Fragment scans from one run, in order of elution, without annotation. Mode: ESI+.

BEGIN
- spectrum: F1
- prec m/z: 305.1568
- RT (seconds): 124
Mass | relative abundance
---: | ---:
122.037 | 0.15
124.050 | 0.09
137.060 | 0.29
138.062 | 0.19
139.095 | 0.08
161.097 | 0.07
170.071 | 0.06
173.060 | 0.07
175.080 | 0.07
181.049 | 0.09
183.039 | 0.07
187.046 | 0.08
191.106 | 0.07
198.127 | 0.08
210.052 | 0.05
211.072 | 0.08
216.098 | 0.07
234.041 | 0.07
305.157 | 1.00
END

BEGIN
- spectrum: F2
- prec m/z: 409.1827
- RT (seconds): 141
Mass | relative abundance
---: | ---:
98.975 | 0.08
99.082 | 0.08
131.085 | 0.09
139.006 | 0.08
140.046 | 0.08
147.043 | 0.07
150.092 | 0.09
163.156 | 0.09
167.017 | 0.08
179.071 | 0.08
187.077 | 0.09
196.117 | 0.08
203.148 | 0.07
211.089 | 0.07
260.153 | 0.06
276.140 | 0.06
278.160 | 0.21
280.181 | 0.06
291.028 | 0.09
301.060 | 0.07
390.199 | 0.10
409.182 | 1.00
END

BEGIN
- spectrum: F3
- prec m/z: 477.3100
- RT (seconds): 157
Mass | relative abundance
---: | ---:
87.047 | 0.34
89.061 | 0.59
90.065 | 0.48
91.057 | 0.31
109.062 | 0.34
121.037 | 0.35
123.044 | 0.36
130.070 | 0.35
133.086 | 1.00
137.059 | 0.59
197.074 | 0.32
205.040 | 0.33
243.146 | 0.32
245.084 | 0.32
249.144 | 0.45
259.090 | 0.32
265.147 | 0.36
267.158 | 0.47
275.084 | 0.32
459.268 | 0.44
460.281 | 0.32
475.131 | 0.39
END

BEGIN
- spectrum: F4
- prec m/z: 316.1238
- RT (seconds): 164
Mass | relative abundance
---: | ---:
91.054 | 0.04
99.046 | 0.04
107.049 | 0.15
116.061 | 0.06
129.070 | 0.09
131.050 | 0.05
132.057 | 0.05
151.038 | 0.06
183.080 | 0.04
189.091 | 0.07
199.077 | 0.20
211.075 | 1.00
212.077 | 0.18
223.076 | 0.05
225.090 | 0.26
226.090 | 0.07
237.092 | 0.17
237.118 | 0.05
238.100 | 0.07
241.083 | 0.10
279.138 | 0.20
280.138 | 0.07
END

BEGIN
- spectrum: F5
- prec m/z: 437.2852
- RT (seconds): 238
Mass | relative abundance
---: | ---:
137.111 | 0.04
173.119 | 0.06
205.080 | 0.05
217.144 | 0.04
223.138 | 0.04
243.139 | 0.05
275.152 | 0.04
279.119 | 0.04
291.190 | 0.05
295.177 | 0.04
335.185 | 0.04
349.254 | 0.05
361.155 | 0.04
361.196 | 0.04
377.230 | 0.06
378.229 | 0.07
380.205 | 0.05
419.278 | 0.10
420.275 | 0.04
435.192 | 0.11
435.270 | 0.42
437.286 | 1.00
END

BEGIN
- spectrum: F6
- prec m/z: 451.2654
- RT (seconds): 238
Mass | relative abundance
---: | ---:
133.103 | 0.05
137.062 | 0.07
141.999 | 0.05
145.103 | 0.07
147.083 | 0.04
151.073 | 0.06
163.112 | 0.05
165.086 | 0.05
171.113 | 0.06
183.097 | 0.06
191.109 | 0.08
213.109 | 0.05
218.075 | 0.05
257.042 | 0.05
335.184 | 0.48
336.184 | 0.11
377.194 | 0.05
394.228 | 0.08
405.222 | 0.05
433.259 | 0.10
449.248 | 0.27
451.266 | 1.00
END

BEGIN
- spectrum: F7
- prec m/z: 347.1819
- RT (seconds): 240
Mass | relative abundance
---: | ---:
99.042 | 0.86
107.084 | 0.98
109.063 | 0.89
123.084 | 0.58
126.050 | 0.50
127.114 | 0.53
130.079 | 0.53
146.093 | 0.50
147.113 | 0.56
148.122 | 0.56
152.065 | 0.52
168.823 | 0.52
175.114 | 0.67
183.023 | 0.53
184.085 | 0.52
203.068 | 0.58
204.100 | 0.72
206.126 | 0.77
224.135 | 0.75
235.102 | 0.58
251.126 | 1.00
331.187 | 0.61
END

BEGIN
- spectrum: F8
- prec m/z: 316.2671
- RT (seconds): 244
Mass | relative abundance
---: | ---:
155.122 | 0.03
155.143 | 0.17
156.146 | 0.05
209.114 | 0.04
212.201 | 1.00
213.203 | 0.22
214.202 | 0.05
END

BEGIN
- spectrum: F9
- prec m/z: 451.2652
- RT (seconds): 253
Mass | relative abundance
---: | ---:
121.101 | 0.12
125.092 | 0.13
139.116 | 0.11
161.094 | 0.09
173.093 | 0.11
175.146 | 0.10
240.127 | 0.09
251.119 | 0.13
278.118 | 0.10
279.154 | 0.11
291.155 | 0.11
309.175 | 0.25
333.168 | 0.19
389.193 | 0.11
391.211 | 0.10
391.250 | 0.16
392.247 | 0.12
419.243 | 0.12
431.239 | 0.10
433.252 | 0.26
449.251 | 0.42
451.264 | 1.00
END

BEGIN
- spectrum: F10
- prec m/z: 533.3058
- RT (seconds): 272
Mass | relative abundance
---: | ---:
123.080 | 0.15
133.106 | 0.11
135.117 | 0.12
147.079 | 0.12
185.131 | 0.15
219.136 | 0.20
233.073 | 0.12
249.144 | 0.16
257.090 | 0.14
277.211 | 0.12
311.178 | 0.15
317.179 | 0.13
333.159 | 0.13
333.205 | 0.19
334.162 | 0.12
351.211 | 0.12
377.199 | 0.20
379.202 | 0.14
514.282 | 0.12
531.292 | 0.23
531.372 | 0.13
533.307 | 1.00
END

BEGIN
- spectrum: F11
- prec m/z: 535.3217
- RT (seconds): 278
Mass | relative abundance
---: | ---:
125.097 | 0.12
135.080 | 0.11
189.110 | 0.11
217.140 | 0.13
245.138 | 0.19
251.123 | 0.16
267.159 | 0.10
291.158 | 0.10
321.163 | 0.12
331.189 | 0.11
335.186 | 0.14
345.224 | 0.12
389.233 | 0.10
393.228 | 0.28
419.240 | 0.34
433.238 | 0.10
461.251 | 0.24
462.256 | 0.10
477.281 | 0.21
517.314 | 0.14
533.309 | 0.42
535.322 | 1.00
END

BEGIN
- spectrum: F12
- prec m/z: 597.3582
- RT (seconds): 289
Mass | relative abundance
---: | ---:
135.083 | 0.11
137.078 | 0.08
149.104 | 0.07
161.098 | 0.09
167.074 | 0.08
189.127 | 0.08
193.088 | 0.08
211.097 | 0.12
309.077 | 0.09
351.216 | 0.10
353.227 | 0.24
354.231 | 0.09
373.240 | 0.09
379.198 | 0.07
409.252 | 0.21
411.244 | 0.07
420.231 | 0.09
577.336 | 0.07
595.267 | 0.09
595.305 | 0.09
595.339 | 0.22
597.360 | 1.00
END

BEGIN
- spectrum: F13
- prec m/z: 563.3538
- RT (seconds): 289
Mass | relative abundance
---: | ---:
81.078 | 0.09
123.078 | 0.08
145.100 | 0.10
167.071 | 0.17
175.101 | 0.09
207.104 | 0.08
227.131 | 0.11
231.050 | 0.08
335.183 | 0.12
350.203 | 0.12
383.232 | 0.08
397.224 | 0.08
421.254 | 0.12
445.258 | 0.08
447.273 | 0.26
461.255 | 0.08
503.287 | 0.09
505.309 | 0.11
507.270 | 0.09
544.324 | 0.08
561.339 | 0.47
563.355 | 1.00
END

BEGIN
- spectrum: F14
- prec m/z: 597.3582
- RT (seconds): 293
Mass | relative abundance
---: | ---:
139.109 | 0.05
161.063 | 0.08
189.112 | 0.05
197.078 | 0.05
211.130 | 0.05
213.115 | 0.06
223.134 | 0.05
227.130 | 0.08
233.155 | 0.05
268.162 | 0.06
307.183 | 0.06
312.148 | 0.06
314.178 | 0.06
354.226 | 0.05
399.243 | 0.05
409.193 | 0.07
423.198 | 0.13
437.209 | 0.07
439.230 | 0.06
579.394 | 0.05
595.344 | 0.15
597.359 | 1.00
END

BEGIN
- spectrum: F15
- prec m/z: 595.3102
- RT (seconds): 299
Mass | relative abundance
---: | ---:
81.072 | 0.07
133.102 | 0.06
167.123 | 0.06
172.108 | 0.07
187.117 | 0.06
191.103 | 0.10
191.142 | 0.06
207.095 | 0.07
209.078 | 0.38
211.093 | 0.06
227.129 | 0.15
247.131 | 0.06
313.099 | 0.07
370.202 | 0.06
391.213 | 0.06
407.203 | 0.17
409.188 | 0.11
409.221 | 0.14
435.197 | 0.15
436.197 | 0.07
593.335 | 0.28
595.306 | 1.00
END

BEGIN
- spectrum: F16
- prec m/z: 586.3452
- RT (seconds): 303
Mass | relative abundance
---: | ---:
109.100 | 0.19
121.100 | 0.12
125.096 | 0.39
139.077 | 0.14
139.112 | 0.12
142.940 | 0.11
153.092 | 0.15
167.068 | 0.12
167.107 | 0.12
171.100 | 0.26
175.095 | 0.20
189.111 | 0.53
213.112 | 0.46
227.127 | 1.00
231.124 | 0.16
245.141 | 0.18
365.195 | 0.18
383.201 | 0.23
397.223 | 0.12
401.215 | 0.20
415.229 | 0.25
571.312 | 0.13
END

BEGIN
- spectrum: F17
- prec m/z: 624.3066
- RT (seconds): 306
Mass | relative abundance
---: | ---:
209.078 | 0.11
210.081 | 0.04
211.095 | 0.07
227.124 | 0.06
291.943 | 0.03
331.954 | 0.03
351.956 | 0.04
352.946 | 0.03
393.966 | 0.04
413.973 | 0.04
415.967 | 0.04
435.163 | 0.04
435.199 | 0.11
436.208 | 0.06
437.213 | 0.15
438.220 | 0.03
455.986 | 0.04
477.991 | 0.04
540.005 | 0.17
558.017 | 0.06
622.027 | 1.00
624.308 | 0.28
END

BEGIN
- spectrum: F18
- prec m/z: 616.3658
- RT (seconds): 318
Mass | relative abundance
---: | ---:
125.096 | 0.33
135.118 | 0.12
155.106 | 0.17
163.080 | 0.11
163.114 | 0.16
177.094 | 0.12
189.109 | 0.14
191.145 | 0.19
213.110 | 0.16
227.127 | 1.00
239.132 | 0.14
245.137 | 0.18
265.186 | 0.15
319.189 | 0.14
355.213 | 0.23
361.214 | 0.11
373.219 | 0.12
379.211 | 0.13
397.225 | 0.18
415.232 | 0.22
503.289 | 0.11
581.318 | 0.13
END

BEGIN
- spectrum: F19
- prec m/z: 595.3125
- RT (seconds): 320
Mass | relative abundance
---: | ---:
125.094 | 0.15
133.100 | 0.14
145.072 | 0.10
153.093 | 0.11
171.106 | 0.13
173.090 | 0.10
175.111 | 0.10
211.097 | 0.12
227.126 | 0.13
249.116 | 0.10
253.145 | 0.10
261.152 | 0.14
283.153 | 0.18
337.102 | 0.09
338.107 | 0.10
343.193 | 0.09
407.202 | 0.20
409.214 | 0.17
435.199 | 0.10
437.212 | 0.18
593.337 | 0.19
595.306 | 1.00
END

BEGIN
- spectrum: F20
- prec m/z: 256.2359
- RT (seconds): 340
Mass | relative abundance
---: | ---:
93.070 | 0.20
128.140 | 0.17
135.115 | 0.16
143.083 | 0.17
167.071 | 0.16
170.181 | 0.12
195.070 | 0.17
205.108 | 0.17
212.238 | 0.30
240.266 | 1.00
241.272 | 0.18
END

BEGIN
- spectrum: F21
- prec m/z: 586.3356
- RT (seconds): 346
Mass | relative abundance
---: | ---:
109.104 | 0.09
165.092 | 0.09
191.105 | 0.12
227.127 | 0.25
229.122 | 0.10
241.140 | 0.15
245.130 | 0.09
255.171 | 0.13
258.279 | 1.00
259.248 | 0.09
259.283 | 0.53
261.184 | 0.10
293.227 | 0.09
323.183 | 0.11
331.188 | 0.13
355.217 | 0.12
371.215 | 0.13
415.213 | 0.09
429.252 | 0.09
503.350 | 0.15
507.330 | 0.13
571.388 | 0.09
END

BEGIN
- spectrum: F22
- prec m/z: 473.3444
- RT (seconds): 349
Mass | relative abundance
---: | ---:
95.087 | 0.10
107.086 | 0.09
119.053 | 0.10
123.085 | 0.08
135.122 | 0.08
151.150 | 0.08
152.074 | 0.09
185.168 | 0.10
187.110 | 0.14
189.159 | 0.08
217.149 | 0.09
223.181 | 0.09
225.167 | 0.09
225.188 | 0.09
245.146 | 0.10
251.059 | 0.08
265.070 | 0.09
269.187 | 0.11
271.135 | 0.09
271.161 | 0.08
471.235 | 0.08
473.343 | 1.00
END

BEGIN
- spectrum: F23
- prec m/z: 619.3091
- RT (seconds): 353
Mass | relative abundance
---: | ---:
133.075 | 0.04
139.079 | 0.04
157.105 | 0.04
177.113 | 0.04
189.116 | 0.03
209.119 | 0.03
265.099 | 0.03
307.196 | 0.03
331.954 | 0.03
338.264 | 0.03
351.957 | 0.03
393.970 | 0.05
399.235 | 0.03
413.973 | 0.03
415.975 | 0.03
416.229 | 0.03
475.995 | 0.06
477.994 | 0.10
499.360 | 0.06
540.007 | 0.12
558.019 | 0.05
619.308 | 1.00
END

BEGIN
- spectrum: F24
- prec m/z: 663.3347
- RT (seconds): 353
Mass | relative abundance
---: | ---:
125.096 | 0.04
149.095 | 0.05
156.146 | 0.04
159.116 | 0.05
187.114 | 0.03
189.117 | 0.04
193.121 | 0.03
211.143 | 0.04
214.132 | 0.03
227.130 | 0.03
258.276 | 0.03
265.193 | 0.03
318.172 | 0.03
365.191 | 0.03
419.286 | 0.03
543.388 | 0.07
544.397 | 0.04
562.404 | 0.04
563.400 | 0.03
660.336 | 0.04
661.387 | 0.06
663.336 | 1.00
END

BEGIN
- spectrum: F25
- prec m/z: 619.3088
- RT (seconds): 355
Mass | relative abundance
---: | ---:
125.095 | 0.08
155.073 | 0.05
163.116 | 0.05
227.127 | 0.09
292.920 | 0.07
315.196 | 0.04
331.958 | 0.05
349.964 | 0.04
393.971 | 0.07
397.221 | 0.04
413.978 | 0.05
414.959 | 0.05
415.232 | 0.05
415.270 | 0.04
415.971 | 0.05
475.992 | 0.06
477.992 | 0.15
499.358 | 0.06
540.006 | 0.22
558.012 | 0.12
617.361 | 0.04
619.310 | 1.00
END

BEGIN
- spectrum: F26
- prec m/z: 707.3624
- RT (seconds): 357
Mass | relative abundance
---: | ---:
123.118 | 0.03
125.096 | 0.04
135.050 | 0.05
149.097 | 0.04
184.072 | 0.09
191.143 | 0.04
207.099 | 0.05
213.116 | 0.04
227.138 | 0.04
231.137 | 0.03
241.161 | 0.04
275.161 | 0.05
289.177 | 0.04
292.199 | 0.04
393.258 | 0.03
483.309 | 0.07
605.428 | 0.05
606.424 | 0.06
607.434 | 0.06
704.427 | 0.03
705.432 | 0.08
707.363 | 1.00
END

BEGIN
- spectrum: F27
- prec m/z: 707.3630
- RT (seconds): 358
Mass | relative abundance
---: | ---:
107.085 | 0.04
125.096 | 0.04
133.089 | 0.05
135.085 | 0.06
135.115 | 0.04
177.130 | 0.05
184.073 | 0.05
189.110 | 0.04
193.122 | 0.04
201.149 | 0.04
205.120 | 0.05
335.185 | 0.05
399.232 | 0.04
437.293 | 0.04
483.317 | 0.04
520.275 | 0.04
587.409 | 0.04
605.430 | 0.07
606.429 | 0.06
607.427 | 0.08
705.448 | 0.06
707.363 | 1.00
END

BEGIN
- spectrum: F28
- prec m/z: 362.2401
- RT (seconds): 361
Mass | relative abundance
---: | ---:
93.072 | 0.06
105.034 | 1.00
105.063 | 0.07
106.037 | 0.11
121.105 | 0.07
131.086 | 0.05
162.978 | 0.08
163.075 | 0.30
164.082 | 0.12
165.083 | 0.06
169.087 | 0.05
173.086 | 0.06
181.121 | 0.07
223.199 | 0.08
225.222 | 0.06
231.046 | 0.06
301.181 | 0.06
END

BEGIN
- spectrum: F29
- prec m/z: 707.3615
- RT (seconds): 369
Mass | relative abundance
---: | ---:
97.106 | 0.02
139.074 | 0.02
147.121 | 0.02
184.073 | 0.07
189.115 | 0.02
203.108 | 0.03
227.129 | 0.03
288.167 | 0.02
293.209 | 0.02
307.182 | 0.03
313.215 | 0.02
415.232 | 0.02
587.412 | 0.04
605.429 | 0.04
606.429 | 0.04
607.425 | 0.09
608.435 | 0.02
691.430 | 0.02
705.402 | 0.03
705.422 | 0.04
705.436 | 0.05
707.362 | 1.00
END

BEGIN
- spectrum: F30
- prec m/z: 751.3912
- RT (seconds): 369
Mass | relative abundance
---: | ---:
125.096 | 0.04
133.091 | 0.05
181.083 | 0.03
189.116 | 0.03
201.126 | 0.04
225.112 | 0.04
227.128 | 0.07
267.119 | 0.03
311.174 | 0.04
403.244 | 0.04
413.211 | 0.04
427.202 | 0.03
437.212 | 0.04
575.332 | 0.03
631.439 | 0.05
649.449 | 0.04
650.451 | 0.07
651.451 | 0.20
689.358 | 0.03
748.518 | 0.03
749.440 | 0.15
751.387 | 1.00
END

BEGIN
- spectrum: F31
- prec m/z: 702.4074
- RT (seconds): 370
Mass | relative abundance
---: | ---:
89.059 | 0.05
95.086 | 0.05
107.086 | 0.06
109.104 | 0.04
133.087 | 0.05
153.093 | 0.05
153.127 | 0.04
175.096 | 0.04
201.163 | 0.06
227.129 | 0.04
245.140 | 0.04
246.137 | 0.04
291.194 | 0.04
375.200 | 0.05
401.224 | 0.04
427.213 | 0.04
605.300 | 0.04
605.422 | 1.00
606.425 | 0.35
607.430 | 0.08
699.442 | 0.11
700.451 | 0.06
END

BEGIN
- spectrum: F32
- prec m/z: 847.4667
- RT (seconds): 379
Mass | relative abundance
---: | ---:
184.073 | 0.08
227.123 | 0.14
242.281 | 0.12
245.139 | 0.07
313.276 | 0.09
402.138 | 0.07
402.369 | 0.08
411.236 | 0.07
436.273 | 0.07
483.351 | 0.07
487.302 | 0.07
545.279 | 0.07
559.330 | 0.07
585.296 | 0.07
625.409 | 0.08
709.285 | 0.07
751.521 | 0.07
829.537 | 0.09
844.451 | 0.09
845.393 | 0.08
845.445 | 0.09
847.465 | 1.00
END

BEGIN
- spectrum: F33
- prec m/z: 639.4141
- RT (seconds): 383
Mass | relative abundance
---: | ---:
108.091 | 0.14
137.133 | 0.13
147.081 | 0.11
149.099 | 0.12
161.094 | 0.13
165.089 | 0.15
184.076 | 0.15
189.094 | 0.12
191.145 | 0.13
225.161 | 0.13
229.157 | 0.11
236.162 | 0.11
237.107 | 0.13
265.158 | 0.11
268.189 | 0.11
286.308 | 0.15
287.114 | 0.13
449.288 | 0.11
457.360 | 0.15
501.390 | 0.13
637.369 | 0.17
639.414 | 1.00
END

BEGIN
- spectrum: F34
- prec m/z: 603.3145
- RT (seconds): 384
Mass | relative abundance
---: | ---:
97.064 | 0.05
99.083 | 0.05
107.089 | 0.08
108.089 | 0.06
135.117 | 0.05
144.086 | 0.06
153.179 | 0.05
161.131 | 0.05
167.106 | 0.07
175.080 | 0.06
187.147 | 0.06
189.112 | 0.08
224.158 | 0.06
227.065 | 0.05
227.124 | 0.06
249.113 | 0.08
288.009 | 0.05
309.193 | 0.05
358.217 | 0.06
483.365 | 0.06
601.372 | 0.16
603.315 | 1.00
END

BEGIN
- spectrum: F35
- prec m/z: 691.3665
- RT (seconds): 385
Mass | relative abundance
---: | ---:
89.060 | 0.03
109.102 | 0.03
123.081 | 0.03
135.084 | 0.03
189.109 | 0.03
193.127 | 0.04
227.132 | 0.03
229.192 | 0.03
245.151 | 0.03
263.167 | 0.03
275.198 | 0.04
341.265 | 0.03
401.235 | 0.03
421.253 | 0.03
430.181 | 0.03
435.307 | 0.03
504.316 | 0.03
571.408 | 0.03
589.423 | 0.03
689.384 | 0.04
689.429 | 0.03
691.367 | 1.00
END

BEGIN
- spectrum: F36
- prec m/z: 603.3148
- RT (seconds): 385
Mass | relative abundance
---: | ---:
109.064 | 0.07
149.133 | 0.06
151.116 | 0.07
164.078 | 0.06
189.114 | 0.13
202.082 | 0.08
227.133 | 0.10
249.113 | 0.08
251.189 | 0.07
255.207 | 0.08
307.223 | 0.08
319.237 | 0.07
332.206 | 0.07
379.207 | 0.07
477.300 | 0.06
483.367 | 0.11
484.373 | 0.07
492.228 | 0.07
547.350 | 0.09
588.243 | 0.06
601.345 | 0.14
603.313 | 1.00
END

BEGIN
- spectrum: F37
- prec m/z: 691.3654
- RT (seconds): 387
Mass | relative abundance
---: | ---:
97.104 | 0.05
109.104 | 0.04
133.088 | 0.03
135.119 | 0.03
147.122 | 0.04
165.162 | 0.03
167.106 | 0.03
177.114 | 0.03
187.147 | 0.04
189.089 | 0.03
192.146 | 0.03
193.130 | 0.04
227.127 | 0.04
293.209 | 0.03
383.191 | 0.03
399.239 | 0.04
469.332 | 0.03
571.418 | 0.03
591.436 | 0.04
689.414 | 0.03
689.447 | 0.04
691.367 | 1.00
END

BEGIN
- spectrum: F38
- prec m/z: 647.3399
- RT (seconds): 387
Mass | relative abundance
---: | ---:
106.850 | 0.03
125.101 | 0.05
133.085 | 0.04
141.092 | 0.03
167.107 | 0.03
175.096 | 0.04
183.100 | 0.03
184.079 | 0.03
203.173 | 0.03
205.162 | 0.03
213.112 | 0.03
215.141 | 0.05
221.113 | 0.04
227.133 | 0.04
229.152 | 0.04
253.187 | 0.03
331.187 | 0.05
333.169 | 0.05
481.288 | 0.03
527.385 | 0.08
645.403 | 0.08
647.340 | 1.00
END

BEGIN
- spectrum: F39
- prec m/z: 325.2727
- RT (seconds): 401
Mass | relative abundance
---: | ---:
184.207 | 0.10
186.222 | 1.00
187.224 | 0.11
END

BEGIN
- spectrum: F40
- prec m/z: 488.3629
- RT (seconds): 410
Mass | relative abundance
---: | ---:
117.069 | 0.04
125.062 | 0.05
133.102 | 0.04
147.119 | 0.03
150.097 | 0.03
151.073 | 0.05
160.045 | 0.05
167.071 | 0.05
179.109 | 0.04
184.124 | 0.05
193.116 | 0.05
209.109 | 0.07
231.092 | 0.05
234.072 | 0.05
275.197 | 0.04
317.215 | 0.04
389.221 | 0.03
407.342 | 0.05
453.348 | 0.04
485.259 | 0.04
485.318 | 0.06
488.363 | 1.00
END

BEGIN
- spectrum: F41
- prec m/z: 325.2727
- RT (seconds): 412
Mass | relative abundance
---: | ---:
95.087 | 0.03
184.206 | 0.09
185.209 | 0.06
186.221 | 1.00
187.225 | 0.18
END

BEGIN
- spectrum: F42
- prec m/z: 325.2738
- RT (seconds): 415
Mass | relative abundance
---: | ---:
184.205 | 0.12
186.221 | 1.00
187.225 | 0.14
END

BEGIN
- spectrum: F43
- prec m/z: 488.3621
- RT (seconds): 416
Mass | relative abundance
---: | ---:
89.059 | 0.10
137.132 | 0.09
165.126 | 0.09
193.122 | 0.12
202.170 | 0.11
217.097 | 0.12
219.110 | 0.18
245.127 | 0.17
261.152 | 0.10
311.290 | 0.10
312.300 | 0.10
314.217 | 0.10
317.220 | 0.10
325.238 | 0.10
335.215 | 0.09
367.267 | 0.09
449.117 | 0.10
469.326 | 0.12
485.249 | 0.13
485.383 | 0.13
486.254 | 0.11
488.364 | 1.00
END

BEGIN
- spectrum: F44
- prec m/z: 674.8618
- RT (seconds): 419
Mass | relative abundance
---: | ---:
107.086 | 1.00
119.055 | 0.54
133.088 | 0.65
147.048 | 0.46
152.048 | 0.42
155.111 | 0.42
163.076 | 0.51
183.101 | 0.59
184.073 | 0.54
189.109 | 0.54
207.099 | 0.45
219.177 | 0.48
227.132 | 0.83
231.104 | 0.47
233.122 | 0.58
235.145 | 0.42
251.138 | 0.43
281.053 | 0.52
300.064 | 0.47
317.203 | 0.43
435.327 | 0.41
624.339 | 0.41
END

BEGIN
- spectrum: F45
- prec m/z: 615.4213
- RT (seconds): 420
Mass | relative abundance
---: | ---:
109.101 | 0.12
134.096 | 0.06
135.108 | 0.07
149.098 | 0.12
163.082 | 0.06
163.115 | 0.09
165.123 | 0.11
166.094 | 0.06
175.101 | 0.07
177.168 | 0.07
187.073 | 0.06
189.124 | 0.07
207.107 | 0.06
245.150 | 0.06
259.215 | 0.06
317.170 | 0.11
407.237 | 0.07
471.348 | 0.06
497.384 | 0.07
612.789 | 0.06
613.404 | 0.08
615.422 | 1.00
END

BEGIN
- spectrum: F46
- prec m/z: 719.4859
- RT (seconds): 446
Mass | relative abundance
---: | ---:
95.048 | 0.10
105.063 | 0.11
123.076 | 0.10
125.094 | 0.10
139.067 | 0.11
139.117 | 0.10
147.118 | 0.11
202.799 | 0.11
227.136 | 0.17
231.204 | 0.10
253.171 | 0.11
284.265 | 0.12
307.158 | 0.12
387.235 | 0.12
417.226 | 0.11
434.259 | 0.12
491.336 | 0.10
543.819 | 0.11
676.415 | 0.11
716.472 | 0.11
717.453 | 0.41
719.483 | 1.00
END

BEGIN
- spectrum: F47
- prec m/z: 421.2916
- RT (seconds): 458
Mass | relative abundance
---: | ---:
109.091 | 0.07
113.130 | 0.07
133.102 | 0.10
145.095 | 0.05
161.102 | 0.07
177.165 | 0.08
191.182 | 0.10
193.123 | 0.08
195.126 | 0.09
203.142 | 0.07
321.147 | 0.05
405.296 | 0.05
421.289 | 1.00
END

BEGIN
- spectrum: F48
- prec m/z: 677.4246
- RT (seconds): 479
Mass | relative abundance
---: | ---:
95.086 | 0.15
125.095 | 0.14
184.072 | 0.18
195.061 | 0.18
211.093 | 0.19
213.116 | 0.15
225.114 | 0.15
227.129 | 0.34
313.274 | 0.13
384.231 | 0.12
401.216 | 0.25
419.242 | 0.26
421.182 | 0.17
423.196 | 0.17
469.352 | 0.21
483.367 | 0.20
484.374 | 0.21
489.322 | 0.14
491.334 | 0.21
505.350 | 0.33
675.441 | 0.38
677.422 | 1.00
END

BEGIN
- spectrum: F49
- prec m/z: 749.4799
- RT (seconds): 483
Mass | relative abundance
---: | ---:
89.058 | 0.08
133.085 | 0.08
171.118 | 0.06
227.128 | 0.16
267.121 | 0.28
268.127 | 0.06
297.170 | 0.08
299.059 | 0.07
359.027 | 0.08
391.221 | 0.06
397.241 | 0.06
398.218 | 0.07
449.284 | 0.06
472.265 | 0.06
493.238 | 0.13
505.348 | 0.10
561.372 | 0.11
685.452 | 0.06
713.423 | 0.06
746.514 | 0.07
747.490 | 0.27
749.481 | 1.00
END

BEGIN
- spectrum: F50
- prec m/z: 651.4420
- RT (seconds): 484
Mass | relative abundance
---: | ---:
125.097 | 0.03
143.105 | 0.03
197.079 | 0.06
211.096 | 0.07
219.209 | 0.03
227.130 | 0.03
237.114 | 0.03
239.243 | 0.03
249.107 | 0.03
357.220 | 0.03
373.224 | 0.03
395.202 | 0.13
396.211 | 0.08
441.349 | 0.03
442.357 | 0.03
455.380 | 0.05
463.339 | 0.03
477.355 | 0.05
491.333 | 0.08
505.350 | 0.08
649.434 | 0.09
651.443 | 1.00
END

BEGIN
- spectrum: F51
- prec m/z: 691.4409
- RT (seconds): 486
Mass | relative abundance
---: | ---:
125.098 | 0.22
189.111 | 0.45
209.080 | 0.24
211.094 | 0.34
227.127 | 0.95
228.130 | 0.28
245.139 | 0.14
249.107 | 0.16
397.218 | 0.45
398.225 | 0.15
415.229 | 0.19
433.219 | 0.17
435.195 | 0.11
437.212 | 0.47
438.220 | 0.13
483.370 | 0.40
484.368 | 0.24
505.350 | 1.00
506.353 | 0.25
653.463 | 0.33
689.466 | 0.55
691.446 | 0.73
END

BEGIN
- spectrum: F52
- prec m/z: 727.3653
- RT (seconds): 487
Mass | relative abundance
---: | ---:
118.095 | 0.39
119.050 | 0.86
125.097 | 0.61
133.085 | 0.62
147.048 | 0.36
167.054 | 0.40
175.135 | 0.58
177.110 | 0.93
181.121 | 0.42
187.143 | 0.36
207.102 | 1.00
225.044 | 0.45
227.125 | 0.97
251.131 | 0.53
367.220 | 0.37
385.230 | 0.36
402.222 | 0.36
483.375 | 0.62
521.383 | 0.55
522.395 | 0.38
724.494 | 0.49
725.488 | 0.55
END

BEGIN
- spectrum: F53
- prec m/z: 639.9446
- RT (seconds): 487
Mass | relative abundance
---: | ---:
95.087 | 0.09
124.028 | 0.07
137.094 | 0.08
145.097 | 0.09
147.046 | 0.07
151.113 | 0.08
175.146 | 0.08
176.149 | 0.07
187.141 | 0.08
189.116 | 0.08
199.100 | 0.06
201.159 | 0.06
219.174 | 0.07
233.156 | 0.07
265.159 | 0.08
315.154 | 0.07
317.170 | 0.12
319.168 | 0.07
493.333 | 0.07
604.486 | 0.08
636.445 | 0.14
637.443 | 1.00
END

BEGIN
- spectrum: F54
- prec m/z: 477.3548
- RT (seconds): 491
Mass | relative abundance
---: | ---:
95.085 | 0.06
111.118 | 0.04
115.971 | 0.06
133.101 | 0.05
137.097 | 0.05
143.069 | 0.06
143.088 | 0.05
147.117 | 0.05
157.123 | 0.05
163.148 | 0.05
171.145 | 0.05
220.104 | 0.05
221.115 | 0.06
225.120 | 0.05
275.094 | 0.07
377.194 | 0.05
414.349 | 0.05
441.251 | 0.05
459.358 | 0.05
461.358 | 0.06
475.339 | 0.08
477.353 | 1.00
END

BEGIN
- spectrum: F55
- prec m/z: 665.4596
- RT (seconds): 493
Mass | relative abundance
---: | ---:
87.046 | 0.08
97.104 | 0.06
184.074 | 0.19
189.114 | 0.05
211.095 | 0.10
223.127 | 0.05
227.125 | 0.13
339.286 | 0.05
371.236 | 0.05
387.238 | 0.06
409.219 | 0.27
410.222 | 0.05
439.203 | 0.05
455.374 | 0.10
477.355 | 0.19
478.359 | 0.05
495.265 | 0.08
505.350 | 0.21
551.328 | 0.06
607.389 | 0.06
663.481 | 0.39
665.460 | 1.00
END

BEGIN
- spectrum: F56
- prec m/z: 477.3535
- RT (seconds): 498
Mass | relative abundance
---: | ---:
147.116 | 0.08
161.095 | 0.05
189.113 | 0.04
214.182 | 0.06
249.064 | 0.04
250.068 | 0.05
305.134 | 0.10
306.134 | 0.08
307.132 | 0.03
334.223 | 0.05
362.193 | 0.10
364.189 | 0.04
413.263 | 0.11
477.356 | 1.00
END

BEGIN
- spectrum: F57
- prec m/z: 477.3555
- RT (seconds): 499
Mass | relative abundance
---: | ---:
107.089 | 0.05
109.106 | 0.04
121.087 | 0.04
122.111 | 0.05
131.071 | 0.04
137.059 | 0.04
149.132 | 0.04
169.051 | 0.04
175.151 | 0.04
191.107 | 0.04
199.171 | 0.04
206.170 | 0.04
233.146 | 0.04
251.037 | 0.04
307.111 | 0.03
338.347 | 0.04
361.184 | 0.03
362.182 | 0.03
463.426 | 0.04
475.332 | 0.04
475.371 | 0.03
477.352 | 1.00
END

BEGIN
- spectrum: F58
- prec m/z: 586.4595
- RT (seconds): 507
Mass | relative abundance
---: | ---:
151.117 | 0.28
165.091 | 0.33
167.107 | 0.24
183.100 | 0.52
185.131 | 0.25
195.101 | 0.35
209.119 | 0.21
211.098 | 0.26
228.126 | 0.22
233.113 | 0.59
233.153 | 0.25
249.109 | 0.24
275.169 | 0.30
293.177 | 0.52
294.183 | 0.28
307.186 | 0.51
315.173 | 0.29
317.176 | 0.25
331.150 | 0.25
333.167 | 1.00
334.165 | 0.21
568.431 | 0.22
END

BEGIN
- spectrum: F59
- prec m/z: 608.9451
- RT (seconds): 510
Mass | relative abundance
---: | ---:
113.096 | 0.65
117.095 | 0.82
123.083 | 0.45
133.102 | 0.63
153.087 | 0.67
157.126 | 0.41
173.153 | 0.94
181.088 | 0.41
183.100 | 0.55
187.117 | 0.65
195.106 | 0.60
275.166 | 0.47
293.173 | 0.78
309.193 | 0.58
331.161 | 0.42
343.262 | 0.42
437.374 | 0.88
553.325 | 0.41
605.897 | 0.48
606.399 | 0.47
606.444 | 1.00
607.324 | 0.42
END

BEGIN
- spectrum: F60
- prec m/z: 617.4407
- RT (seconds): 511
Mass | relative abundance
---: | ---:
93.069 | 0.06
141.098 | 0.05
147.120 | 0.06
195.102 | 0.06
261.142 | 0.13
290.936 | 0.05
291.193 | 0.08
333.167 | 0.19
335.198 | 0.06
361.200 | 0.24
362.203 | 0.09
363.213 | 0.12
365.223 | 0.08
427.359 | 0.07
428.373 | 0.07
455.300 | 0.06
460.507 | 0.05
477.361 | 0.13
501.354 | 0.05
517.397 | 0.05
615.422 | 0.42
617.437 | 1.00
END

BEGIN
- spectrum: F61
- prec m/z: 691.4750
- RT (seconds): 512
Mass | relative abundance
---: | ---:
97.100 | 0.06
189.110 | 0.06
209.114 | 0.08
211.095 | 0.06
227.132 | 0.07
267.121 | 0.06
333.176 | 0.06
363.277 | 0.07
419.255 | 0.07
432.277 | 0.09
433.211 | 0.16
435.230 | 0.12
437.210 | 0.07
483.365 | 0.06
491.326 | 0.07
503.367 | 0.08
504.365 | 0.11
533.385 | 0.07
688.466 | 0.08
688.501 | 0.07
689.461 | 0.40
691.475 | 1.00
END

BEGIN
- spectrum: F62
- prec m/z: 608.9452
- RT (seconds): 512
Mass | relative abundance
---: | ---:
85.103 | 0.34
95.085 | 0.40
96.092 | 0.36
107.089 | 0.40
115.112 | 1.00
117.086 | 0.43
121.092 | 0.35
125.061 | 0.52
127.042 | 0.34
129.091 | 0.37
137.092 | 0.41
169.087 | 0.36
173.153 | 0.46
209.085 | 0.38
231.139 | 0.38
231.198 | 0.43
299.217 | 0.36
321.183 | 0.59
447.289 | 0.45
485.341 | 0.41
605.437 | 0.78
606.441 | 0.99
END

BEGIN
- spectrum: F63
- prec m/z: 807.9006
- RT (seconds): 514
Mass | relative abundance
---: | ---:
89.062 | 0.17
119.053 | 0.17
123.081 | 0.26
133.086 | 0.36
147.048 | 0.19
163.078 | 0.45
167.056 | 0.22
177.111 | 0.31
189.092 | 0.24
205.122 | 0.15
207.103 | 0.40
233.170 | 0.15
251.126 | 0.27
283.183 | 0.15
349.184 | 0.16
351.211 | 0.26
441.262 | 0.18
441.294 | 0.16
803.988 | 0.19
804.567 | 0.14
804.991 | 0.18
805.579 | 1.00
END

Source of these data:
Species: Homo sapiens
MS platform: maXis
Time: lab visit
Material: hand skin swab
Side: Right
Method: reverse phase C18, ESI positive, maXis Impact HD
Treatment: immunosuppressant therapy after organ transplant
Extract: methanol 100%
Clinical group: transplant recipients, chronic illness
Project: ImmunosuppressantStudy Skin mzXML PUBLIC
